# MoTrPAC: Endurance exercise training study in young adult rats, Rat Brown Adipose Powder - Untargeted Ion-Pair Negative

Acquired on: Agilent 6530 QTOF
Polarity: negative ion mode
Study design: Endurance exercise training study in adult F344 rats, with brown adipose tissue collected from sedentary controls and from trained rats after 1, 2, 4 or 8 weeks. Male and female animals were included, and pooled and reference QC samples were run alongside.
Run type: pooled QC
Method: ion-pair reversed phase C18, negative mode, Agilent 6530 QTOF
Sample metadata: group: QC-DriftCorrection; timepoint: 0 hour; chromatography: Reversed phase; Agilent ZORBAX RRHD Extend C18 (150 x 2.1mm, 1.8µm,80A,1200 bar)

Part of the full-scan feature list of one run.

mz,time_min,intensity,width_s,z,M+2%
430.329,12.29,2.8e3,8,1,-
427.353,12.31,2.2e3,6,-,-
1160.680,12.34,2.1e3,69,-,-
262.978,12.34,1.8e3,9,-,-
343.259,12.36,2.7e3,4,-,-
1075.702,12.36,2.5e3,39,-,-
905.747,12.37,3.6e3,18,-,-
408.057,12.37,3.2e3,6,-,-
210.150,12.37,3.1e3,5,-,-
820.770,12.37,3.0e3,50,-,-
990.725,12.39,2.5e3,33,-,-
431.229,12.44,1.8e3,6,-,-
872.147,12.46,3.9e3,7,1,-
1009.105,12.46,2.7e3,7,-,-
414.261,12.47,7.8e3,6,1,-
924.126,12.47,3.4e3,7,1,-
1094.081,12.47,2.1e3,8,-,-
1179.060,12.47,1.9e3,7,-,-
405.228,12.49,1.9e3,4,-,-
294.983,12.57,2.0e3,6,-,-
531.018,12.61,2.0e3,9,-,-
510.252,12.64,2.9e3,6,-,-
405.018,12.64,1.9e3,17,-,-
684.237,12.64,1.9e3,6,-,-
597.246,12.66,4.4e3,6,1,-
760.478,12.66,3.1e3,6,1,-
599.261,12.66,3.1e3,6,1,-
484.375,12.66,2.4e3,6,-,-
682.224,12.66,2.1e3,7,-,-
447.023,12.66,2.0e3,34,-,-
454.050,12.67,2.8e3,6,-,-
481.019,12.71,2.1e3,39,-,-
559.037,12.74,1.8e3,24,-,-
469.031,12.76,2.7e3,18,-,-
423.010,12.77,2.3e3,26,-,-
607.027,12.77,1.9e3,7,-,-
527.032,12.82,2.0e3,17,-,-
633.034,12.82,1.8e3,15,-,-
886.162,12.84,2.9e3,7,1,-
479.029,12.84,2.6e3,14,-,-
495.028,12.84,2.0e3,43,-,-
864.180,12.86,7.9e3,8,1,18
563.029,12.86,2.2e3,11,-,-
593.022,12.86,1.9e3,7,-,-
425.338,12.87,2.1e3,8,-,-
461.021,12.87,1.9e3,14,-,-
525.022,12.89,2.3e3,9,-,-
437.022,12.91,2.1e3,33,-,-
719.043,12.91,2.0e3,14,-,-
493.021,12.91,1.8e3,36,-,-
703.036,12.91,1.8e3,20,1,-
517.023,12.92,2.2e3,8,-,-
555.033,12.92,2.2e3,16,-,-
733.032,12.92,2.1e3,7,-,-
597.037,12.92,2.1e3,6,-,-
587.031,12.92,2.0e3,24,-,-
653.038,12.92,1.9e3,17,-,-
727.036,12.94,2.5e3,11,-,-
469.024,12.96,2.6e3,28,-,-
509.029,12.96,2.0e3,28,-,-
441.012,12.96,1.9e3,16,-,-
573.034,12.97,2.5e3,9,-,-
467.014,12.97,2.3e3,46,-,-
723.037,12.97,2.2e3,15,-,-
605.040,12.97,2.1e3,9,-,-
455.015,12.99,2.8e3,44,-,-
541.030,12.99,2.6e3,30,-,-
663.026,12.99,2.6e3,23,-,-
513.025,12.99,2.4e3,40,-,-
485.023,12.99,2.2e3,8,-,-
391.003,12.99,1.9e3,17,-,-
558.327,13.01,5.1e3,5,-,-
473.009,13.01,2.6e3,44,-,-
1108.094,13.01,2.2e3,5,-,-
454.050,13.01,2.2e3,8,-,-
589.034,13.01,2.1e3,29,-,-
649.025,13.01,2.0e3,7,-,-
428.277,13.02,3.4e3,6,-,-
501.023,13.02,2.5e3,32,1,-
683.043,13.02,2.2e3,9,-,-
653.032,13.02,2.2e3,5,-,-
451.013,13.02,1.9e3,7,-,-
553.031,13.02,1.9e3,22,-,-
605.030,13.04,2.8e3,8,-,-
611.028,13.04,2.5e3,9,-,-
495.019,13.04,2.1e3,29,-,-
419.010,13.05,1.9e3,11,-,-
529.027,13.07,3.0e3,38,-,-
545.029,13.07,2.6e3,34,-,-
511.025,13.07,2.2e3,12,-,-
539.032,13.07,2.2e3,11,1,-
477.025,13.07,2.1e3,40,-,-
439.010,13.07,2.0e3,8,-,-
649.037,13.09,2.8e3,5,-,-
543.028,13.09,2.7e3,34,-,-
641.031,13.10,3.3e3,11,-,-
143.108,13.10,3.2e3,6,-,-
499.016,13.10,2.6e3,49,-,-
667.045,13.10,2.5e3,9,-,-
469.019,13.10,2.1e3,10,-,-
401.339,13.10,2.1e3,7,-,-
385.271,13.12,4.0e3,7,-,-
611.037,13.12,3.4e3,26,-,-
621.029,13.12,3.3e3,17,-,-
487.019,13.12,3.1e3,51,-,-
496.274,13.12,3.0e3,5,-,-
517.014,13.12,3.0e3,34,-,-
793.033,13.12,2.1e3,5,-,-
869.055,13.12,2.1e3,11,-,-
251.096,13.14,5.2e3,5,-,-
627.037,13.14,3.6e3,21,-,-
645.027,13.14,3.4e3,21,-,-
673.031,13.14,2.7e3,10,-,-
465.015,13.14,2.4e3,24,-,-
491.013,13.14,2.4e3,19,-,-
783.053,13.14,2.4e3,12,-,-
453.005,13.14,2.2e3,36,-,-
475.016,13.14,2.1e3,11,-,-
845.045,13.14,1.8e3,16,-,-
498.289,13.15,3.7e3,6,-,-
677.035,13.15,3.4e3,22,-,-
519.025,13.15,3.2e3,38,-,-
497.021,13.15,2.9e3,52,-,-
378.153,13.17,4.4e3,4,-,-
551.025,13.17,3.5e3,46,-,-
529.016,13.17,3.3e3,34,1,-
763.028,13.17,3.1e3,15,-,-
477.014,13.17,2.4e3,8,-,-
833.043,13.17,2.3e3,14,1,-
437.013,13.17,2.1e3,30,-,-
719.038,13.19,3.5e3,14,-,-
637.038,13.19,3.3e3,25,-,-
561.028,13.19,3.0e3,31,-,-
765.039,13.19,2.5e3,15,-,-
483.018,13.19,2.4e3,13,-,-
479.017,13.19,2.4e3,26,-,-
375.179,13.19,2.3e3,4,-,-
692.043,13.19,1.9e3,12,-,-
602.034,13.19,1.9e3,12,-,-
777.034,13.20,3.5e3,9,-,-
605.029,13.20,3.2e3,6,-,-
607.038,13.20,3.1e3,13,-,-
805.050,13.20,2.9e3,8,-,-
485.015,13.20,2.3e3,24,-,-
503.021,13.20,2.2e3,28,-,-
863.049,13.20,2.1e3,23,-,-
596.034,13.20,2.0e3,26,-,-
545.021,13.22,3.3e3,29,-,-
669.041,13.22,3.3e3,11,-,-
507.017,13.22,2.2e3,13,-,-
644.029,13.22,2.2e3,19,-,-
646.030,13.22,1.9e3,9,-,-
817.038,13.24,2.3e3,20,-,-
628.042,13.24,1.9e3,19,-,-
739.033,13.25,3.8e3,7,-,-
684.034,13.25,2.1e3,16,-,-
493.020,13.25,2.0e3,7,-,-
577.025,13.27,3.6e3,30,-,-
535.019,13.27,3.2e3,30,-,-
557.029,13.27,3.1e3,38,-,-
523.016,13.27,3.1e3,26,-,-
600.020,13.27,2.3e3,6,-,-
837.041,13.27,2.3e3,17,-,-
451.016,13.27,2.1e3,17,-,-
576.025,13.27,2.0e3,11,-,-
901.059,13.27,1.9e3,35,-,-
562.033,13.27,1.9e3,15,-,-
651.036,13.29,3.9e3,23,-,-
533.022,13.29,3.1e3,17,-,-
621.037,13.29,3.1e3,30,-,-
795.034,13.29,3.0e3,21,-,-
821.037,13.29,2.9e3,20,-,-
656.051,13.29,2.3e3,16,-,-
873.046,13.29,2.1e3,7,-,-
734.048,13.29,2.0e3,18,-,-
754.051,13.29,1.9e3,16,-,-
613.026,13.30,4.2e3,49,-,-
611.030,13.30,4.1e3,25,-,-
579.028,13.30,4.0e3,41,1,-
697.046,13.30,4.0e3,14,-,-
623.032,13.30,4.0e3,35,-,-
627.030,13.30,4.0e3,43,1,-
509.019,13.30,3.2e3,17,-,-
515.016,13.30,3.1e3,33,-,-
541.013,13.30,3.0e3,48,-,-
571.029,13.30,2.9e3,31,-,-
811.043,13.30,2.9e3,11,-,-
648.038,13.30,2.6e3,11,-,-
521.016,13.30,2.6e3,15,-,-
936.236,13.30,2.5e3,7,1,-
881.056,13.30,2.4e3,23,1,92
560.035,13.30,2.2e3,19,-,-
704.042,13.30,2.2e3,22,-,-
469.012,13.30,2.1e3,10,-,-
435.008,13.30,2.0e3,30,-,-
790.043,13.30,1.9e3,12,-,-
752.055,13.30,1.9e3,16,-,-
766.062,13.30,1.8e3,9,-,-
569.023,13.32,5.0e3,48,-,-
537.019,13.32,4.2e3,48,1,57
